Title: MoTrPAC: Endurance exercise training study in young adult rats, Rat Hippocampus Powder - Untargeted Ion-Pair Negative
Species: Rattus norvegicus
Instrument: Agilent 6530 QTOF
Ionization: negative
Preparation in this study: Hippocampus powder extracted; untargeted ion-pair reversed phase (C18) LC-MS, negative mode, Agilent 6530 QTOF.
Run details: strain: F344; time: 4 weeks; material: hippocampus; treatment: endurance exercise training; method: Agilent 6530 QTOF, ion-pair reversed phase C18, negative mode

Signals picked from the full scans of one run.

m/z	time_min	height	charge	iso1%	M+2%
492.984	7.92	1.4e3	-	-	-
769.984	7.92	1.2e3	-	-	-
832.981	7.92	1.1e3	-	-	-
524.983	7.94	2.3e3	-	-	-
1032.031	7.97	1.8e3	1	53	-
1054.011	7.97	1.3e3	-	-	-
1071.050	7.99	3.5e3	-	-	-
61.985	7.99	3.1e3	-	-	-
268.897	7.99	1.6e3	-	-	-
917.012	7.99	1.3e3	-	-	-
992.038	7.99	1.2e3	-	-	-
838.981	7.99	9.6e2	-	-	-
622.037	8.00	4.6e3	1	32	-
817.000	8.00	4.5e3	1	30	-
717.018	8.00	4.2e3	-	-	-
517.002	8.00	4.1e3	-	-	-
1065.042	8.00	3.7e3	-	-	-
1043.060	8.00	3.4e3	-	-	-
532.011	8.00	3.2e3	-	-	-
754.009	8.00	3.1e3	-	-	-
431.987	8.00	2.4e3	-	-	-
1124.011	8.00	2.3e3	-	-	-
446.934	8.00	1.8e3	-	-	-
1087.018	8.00	1.7e3	-	-	-
782.064	8.00	1.3e3	-	-	-
447.997	8.00	1.3e3	-	-	-
368.996	8.00	1.2e3	-	-	-
434.041	8.00	1.1e3	-	-	-
851.980	8.00	1.1e3	-	-	-
1007.048	8.00	9.8e2	-	-	-
466.003	8.04	3.0e3	-	-	-
1092.070	8.04	1.9e3	-	-	-
899.069	8.04	1.8e3	-	-	-
459.989	8.04	1.8e3	-	-	-
797.073	8.04	1.5e3	-	-	-
770.029	8.05	1.5e3	-	-	-
1140.111	8.05	1.5e3	-	-	-
1193.026	8.07	1.4e3	-	-	-
817.057	8.09	4.7e3	1	35	-
769.073	8.09	3.7e3	-	-	-
